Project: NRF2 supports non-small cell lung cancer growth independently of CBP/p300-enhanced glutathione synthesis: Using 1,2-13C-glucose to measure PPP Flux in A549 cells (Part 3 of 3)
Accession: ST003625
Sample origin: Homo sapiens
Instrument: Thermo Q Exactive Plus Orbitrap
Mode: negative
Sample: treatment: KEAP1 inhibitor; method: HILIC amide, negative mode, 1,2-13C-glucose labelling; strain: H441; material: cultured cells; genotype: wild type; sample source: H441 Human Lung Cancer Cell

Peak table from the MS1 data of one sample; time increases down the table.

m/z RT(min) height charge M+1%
338.049 5.24 6.1e5 - -
174.954 5.24 4.8e5 - -
128.034 5.24 4.8e5 - -
197.993 5.24 3.9e5 - -
68.018 5.24 3.9e5 - -
296.064 5.24 3.8e5 - -
115.049 5.24 3.0e5 - -
61.017 5.24 4.4e6 - -
196.994 5.24 4.1e6 1 4
316.060 5.24 1.5e6 2 29
119.016 5.24 9.6e5 - -
307.069 5.24 7.0e5 2 34
133.063 5.24 6.8e5 - -
334.026 5.24 4.4e5 1 33
135.029 5.25 1.0e6 - -
333.029 5.25 1.0e6 2 27
133.008 5.25 7.6e5 - -
283.264 5.25 7.5e5 1 27
119.034 5.25 4.9e5 - -
67.905 5.25 4.1e5 - -
89.023 5.25 3.3e6 - -
132.964 5.26 6.7e5 - -
134.046 5.26 2.4e6 - -
89.023 5.27 3.3e6 - -
127.001 5.27 2.0e6 - -
91.030 5.27 1.5e6 - -
114.935 5.27 4.0e5 - -
61.987 5.28 1.6e6 - -
155.001 5.28 3.0e6 - -
127.000 5.29 2.4e6 - -
111.008 5.30 1.8e6 - -
133.063 5.30 5.7e5 - -
127.001 5.30 2.1e6 - -
133.009 5.30 5.4e5 - -
61.017 5.30 5.0e6 - -
89.023 5.30 3.1e6 - -
133.008 5.30 5.4e5 - -
194.946 5.31 8.0e5 - -
481.978 5.31 1.6e6 1 36
343.002 5.31 1.1e6 - -
196.894 5.31 9.0e5 - -
402.011 5.31 3.9e5 - -
176.935 5.32 8.1e5 - -
114.935 5.32 4.6e5 - -
78.958 5.33 4.1e6 - -
340.996 5.33 3.7e6 - -
155.001 5.33 3.1e6 - -
88.039 5.33 2.0e6 - -
252.999 5.33 5.5e5 1 14
133.064 5.33 4.3e5 - -
483.984 5.33 3.7e5 - -
338.989 5.34 1.5e6 - -
158.938 5.34 3.3e5 - -
89.023 5.34 3.1e6 - -
111.008 5.34 2.2e6 - -
61.987 5.34 1.6e6 - -
91.030 5.34 1.4e6 - -
119.016 5.34 8.5e5 - -
114.935 5.34 5.0e5 - -
133.009 5.34 4.5e5 - -
112.050 5.35 4.3e5 - -
127.000 5.35 2.2e6 - -
159.113 5.35 1.7e6 1 9
127.001 5.36 1.9e6 - -
61.987 5.36 1.7e6 - -
82.953 5.36 1.4e6 - -
171.910 5.36 3.1e5 - -
341.999 5.36 3.0e5 - -
155.001 5.37 3.2e6 - -
111.008 5.37 2.6e6 - -
133.008 5.37 5.2e5 - -
119.034 5.37 3.9e5 - -
61.987 5.38 1.8e6 - -
127.000 5.38 2.1e6 - -
91.030 5.38 1.4e6 1 8
135.029 5.39 6.4e5 - -
112.984 5.39 5.1e5 - -
133.016 5.39 2.2e6 - -
133.008 5.39 6.3e5 - -
133.021 5.39 3.1e5 - -
132.963 5.39 7.8e5 - -
123.901 5.39 5.4e5 - -
78.958 5.40 3.1e6 - -
71.013 5.40 9.5e5 - -
117.009 5.40 8.7e5 - -
255.107 5.40 7.5e5 1 12
293.064 5.40 3.1e5 - -
130.086 5.41 1.0e6 - -
133.018 5.41 9.7e5 - -
132.964 5.41 8.5e5 1 11
271.081 5.41 4.0e5 - -
72.992 5.41 3.4e5 - -
131.082 5.41 3.6e6 1 6
135.029 5.41 1.2e6 - -
133.008 5.41 7.0e5 - -
156.077 5.41 3.0e5 - -
61.987 5.42 2.1e6 - -
174.101 5.42 3.1e5 - -
145.097 5.43 3.1e6 1 7
91.030 5.43 1.6e6 - -
306.077 5.43 1.1e6 - -
119.016 5.43 9.6e5 - -
96.975 5.43 3.1e5 - -
133.019 5.43 7.8e5 - -
133.062 5.43 7.6e5 1 8
132.963 5.43 5.8e5 - -
127.000 5.44 2.1e6 - -
89.023 5.45 3.4e6 - -
71.013 5.45 8.7e5 - -
132.965 5.45 5.3e5 - -
116.927 5.45 1.0e6 - -
133.063 5.46 7.6e5 - -
78.958 5.47 2.7e6 - -
91.030 5.47 1.6e6 - -
155.001 5.47 3.7e6 - -
88.987 5.48 5.0e6 - -
111.008 5.48 2.4e6 - -
78.958 5.48 2.5e6 - -
61.987 5.48 2.5e6 - -
113.014 5.49 7.6e5 - -
133.008 5.49 6.6e5 - -
135.029 5.49 7.5e5 - -
78.958 5.50 2.7e6 - -
132.965 5.50 5.7e5 1 10
89.023 5.50 3.3e6 - -
134.046 5.51 2.3e6 - -
112.011 5.51 8.7e5 - -
119.016 5.51 9.6e5 - -
113.014 5.51 7.2e5 - -
133.063 5.51 6.9e5 - -
88.039 5.52 2.1e6 - -
61.987 5.52 2.5e6 - -
173.104 5.53 2.0e6 - -
88.987 5.54 4.8e6 - -
116.006 5.54 4.9e5 - -
196.036 5.54 3.1e5 - -
119.034 5.54 5.0e5 - -
82.953 5.54 1.3e6 - -
89.023 5.55 3.3e6 - -
113.014 5.55 8.7e5 - -
116.927 5.55 1.3e6 - -
133.008 5.55 5.6e5 - -
205.035 5.55 4.1e5 - -
112.011 5.56 1.0e6 - -
111.008 5.56 3.0e6 - -
155.001 5.57 3.5e6 - -
61.987 5.58 2.4e6 - -
127.000 5.58 2.2e6 - -
88.039 5.58 1.8e6 - -
135.029 5.58 7.4e5 - -
73.028 5.58 6.4e5 - -
85.028 5.58 3.0e5 - -
116.927 5.58 1.6e6 - -
236.988 5.58 4.6e5 - -
88.987 5.59 4.8e6 - -
78.958 5.59 2.3e6 - -
91.030 5.59 1.4e6 - -
173.008 5.59 7.0e5 - -
114.935 5.59 5.7e5 - -
155.001 5.59 3.3e6 - -
175.015 5.59 3.1e5 - -
113.014 5.60 9.2e5 - -
74.024 5.60 3.1e5 - -
61.987 5.61 2.6e6 - -
78.958 5.61 2.2e6 - -
89.023 5.62 3.2e6 - -
127.000 5.62 2.0e6 - -
155.001 5.63 3.5e6 - -
78.958 5.63 2.1e6 - -
114.055 5.63 1.3e6 - -
133.008 5.63 6.5e5 - -
132.963 5.63 6.0e5 - -
87.007 5.63 4.8e5 - -
119.016 5.63 8.6e5 - -
133.064 5.63 3.6e5 - -
127.000 5.65 2.0e6 - -
134.894 5.66 3.6e5 - -
89.023 5.66 3.1e6 - -
133.008 5.68 5.3e5 - -
87.008 5.68 4.8e5 - -
89.023 5.68 3.1e6 - -
78.958 5.68 2.1e6 - -
135.029 5.68 7.6e5 - -
127.000 5.69 2.1e6 1 5
116.927 5.69 2.0e6 - -
113.014 5.69 7.7e5 - -
132.964 5.69 5.9e5 - -
91.030 5.70 1.3e6 - -
133.008 5.70 5.7e5 - -
71.013 5.70 7.5e5 - -
133.009 5.70 4.7e5 - -
88.039 5.73 1.7e6 - -
133.064 5.73 5.0e5 1 9
155.001 5.73 3.7e6 - -
117.009 5.73 6.6e5 - -
91.030 5.74 1.4e6 - -
119.034 5.74 4.7e5 - -
82.953 5.74 2.2e6 - -
133.008 5.74 5.3e5 - -
116.927 5.75 2.2e6 - -
135.029 5.75 7.3e5 - -
132.963 5.75 5.4e5 - -
61.987 5.75 3.2e6 - -
78.958 5.75 1.7e6 - -
113.014 5.76 7.3e5 - -
89.023 5.77 2.9e6 - -
91.030 5.77 1.3e6 - -
135.029 5.77 7.6e5 - -
132.963 5.77 5.7e5 - -
111.008 5.79 2.3e6 - -
88.039 5.79 1.8e6 - -
119.034 5.79 4.1e5 - -
61.987 5.79 3.3e6 - -
61.017 5.80 5.0e6 - -
135.029 5.80 8.1e5 - -
91.030 5.80 1.2e6 - -
133.008 5.80 6.9e5 - -
155.001 5.81 3.5e6 - -
113.014 5.81 6.4e5 - -
133.062 5.81 5.7e5 - -
134.046 5.81 2.1e6 - -
116.927 5.82 2.4e6 - -
127.000 5.82 2.0e6 - -
343.995 5.82 1.0e6 - -
133.009 5.83 6.3e5 - -
119.034 5.83 4.5e5 - -
60.017 5.83 4.1e5 - -
119.016 5.83 9.2e5 1 6
135.029 5.83 8.3e5 - -
114.055 5.84 1.2e6 - -
133.016 5.84 1.5e6 - -
111.008 5.84 2.0e6 - -
133.019 5.84 5.2e5 - -
116.933 5.84 3.2e5 - -
82.953 5.87 2.4e6 - -
133.063 5.87 5.4e5 - -
89.023 5.87 3.1e6 - -
88.987 5.87 2.4e6 - -
127.000 5.87 1.8e6 - -
113.014 5.87 5.4e5 - -
87.008 5.89 3.8e5 - -
133.064 5.89 3.8e5 - -
116.927 5.89 2.4e6 - -
127.000 5.89 1.5e6 - -
88.039 5.89 1.6e6 - -
155.001 5.90 3.6e6 - -
91.030 5.90 1.5e6 - -
89.023 5.92 2.9e6 - -
127.000 5.92 1.9e6 - -
71.013 5.92 6.6e5 - -
133.008 5.92 5.3e5 - -
61.987 5.92 4.0e6 - -
132.964 5.92 5.5e5 - -
133.008 5.93 5.1e5 - -
119.034 5.93 4.1e5 - -
78.958 5.94 1.4e6 - -
133.008 5.95 5.6e5 - -
155.001 5.95 3.7e6 - -
82.953 5.95 2.8e6 - -
88.987 5.95 1.9e6 - -
133.008 5.95 4.7e5 - -
88.039 5.97 1.6e6 - -
133.063 5.98 5.5e5 1 8
89.023 5.99 2.9e6 - -
88.987 5.99 1.8e6 - -
119.016 5.99 8.9e5 - -
132.964 5.99 5.2e5 - -
116.928 5.99 2.1e6 - -
117.009 6.00 5.5e5 - -
90.046 6.00 3.8e5 - -
133.016 6.00 1.2e6 - -
91.030 6.01 1.3e6 - -
82.953 6.01 2.7e6 - -
111.008 6.01 1.4e6 - -
116.928 6.02 2.1e6 - -
127.000 6.02 1.9e6 - -
116.927 6.03 2.5e6 - -
78.958 6.03 1.4e6 - -
119.016 6.03 8.9e5 - -
71.013 6.03 7.2e5 - -
84.950 6.03 1.1e6 - -
133.063 6.03 4.9e5 - -
130.086 6.04 8.5e5 - -
82.953 6.05 2.8e6 - -
89.023 6.06 2.9e6 - -
132.964 6.06 4.9e5 - -
133.009 6.07 4.0e5 - -
133.064 6.07 3.1e5 - -
78.958 6.07 1.2e6 - -
134.017 6.08 4.9e6 - -
88.039 6.08 1.6e6 - -
135.029 6.08 1.3e6 - -
114.055 6.08 1.2e6 - -
119.016 6.08 1.0e6 - -
119.034 6.09 4.9e5 - -
89.023 6.09 2.7e6 - -
88.039 6.10 1.5e6 - -
178.972 6.10 5.6e5 - -
127.000 6.10 1.8e6 - -
119.034 6.12 4.6e5 - -
154.947 6.13 8.3e5 - -
91.030 6.13 1.2e6 - -
61.017 6.13 4.8e6 - -
130.086 6.14 8.7e5 - -
121.028 6.14 6.0e5 - -
133.063 6.15 4.1e5 - -
89.023 6.15 2.8e6 - -
96.975 6.15 3.2e5 - -
116.927 6.16 1.7e6 - -
132.965 6.17 3.1e5 - -
132.867 6.18 3.2e5 - -
91.030 6.19 1.2e6 - -
88.039 6.19 1.6e6 - -
133.063 6.20 4.1e5 - -
82.953 6.21 2.9e6 - -
89.023 6.21 2.7e6 - -
135.029 6.21 1.1e6 - -
132.867 6.21 3.0e5 - -
91.030 6.21 1.2e6 - -
119.034 6.21 4.9e5 - -
133.008 6.21 4.3e5 - -
127.000 6.22 1.7e6 - -
132.963 6.22 3.8e5 - -
134.017 6.24 4.3e6 - -
91.030 6.24 1.2e6 - -
61.987 6.25 4.9e6 - -
89.023 6.25 2.7e6 - -
78.958 6.25 1.1e6 - -
88.987 6.25 8.7e5 - -
94.979 6.25 6.7e5 - -
223.020 6.26 3.6e5 - -
88.039 6.28 1.7e6 - -
91.030 6.28 1.2e6 - -
78.958 6.28 1.1e6 - -
133.009 6.28 3.9e5 - -
134.017 6.29 4.2e6 - -
132.964 6.29 4.0e5 - -
82.953 6.30 3.2e6 - -
117.009 6.30 4.6e5 - -
116.928 6.31 2.2e6 - -
114.055 6.31 9.8e5 - -
84.950 6.32 1.2e6 - -
133.064 6.32 3.4e5 - -
88.039 6.32 1.5e6 - -
91.030 6.32 1.2e6 - -
89.023 6.33 2.7e6 - -
133.008 6.33 3.6e5 - -
82.953 6.33 3.1e6 - -
132.964 6.33 4.0e5 - -
133.016 6.34 1.1e6 - -
127.000 6.35 1.7e6 - -
272.883 6.35 3.9e5 - -
119.034 6.35 4.5e5 - -
133.062 6.35 3.4e5 - -
134.017 6.37 3.9e6 - -
88.039 6.37 1.5e6 - -
114.055 6.37 1.0e6 - -
133.008 6.38 3.5e5 - -
119.034 6.40 4.1e5 - -
82.953 6.40 3.4e6 - -
78.958 6.41 1.0e6 - -
88.039 6.41 1.6e6 - -
194.905 6.42 2.0e6 - -
117.009 6.42 3.6e5 - -
133.008 6.43 4.2e5 - -
84.950 6.43 1.3e6 - -
165.019 6.44 1.1e6 - -
88.039 6.44 1.4e6 - -
82.953 6.47 3.5e6 - -
84.950 6.47 1.2e6 - -
114.055 6.47 1.1e6 - -
134.017 6.47 3.5e6 - -
133.064 6.48 3.0e5 - -
88.039 6.49 1.5e6 - -
84.950 6.49 1.2e6 - -
195.905 6.49 3.3e5 - -
133.008 6.49 3.0e5 - -
127.000 6.50 1.7e6 - -
117.009 6.50 3.6e5 - -
61.017 6.50 5.0e6 - -
133.008 6.50 3.6e5 - -
136.023 6.51 5.1e5 - -
91.030 6.51 1.2e6 - -
119.034 6.51 4.5e5 - -
133.062 6.51 3.3e5 - -
91.030 6.52 1.2e6 - -
134.017 6.53 3.2e6 - -
82.953 6.53 3.5e6 - -
89.023 6.53 2.5e6 - -
133.016 6.53 7.4e5 - -
117.928 6.53 3.4e5 - -
130.086 6.56 7.4e5 - -
91.030 6.56 1.2e6 - -
134.017 6.56 3.0e6 - -
89.023 6.56 2.4e6 - -
61.017 6.59 5.0e6 - -
127.000 6.59 1.7e6 - -
88.039 6.59 1.5e6 - -
119.034 6.60 4.6e5 - -
84.950 6.61 1.2e6 - -
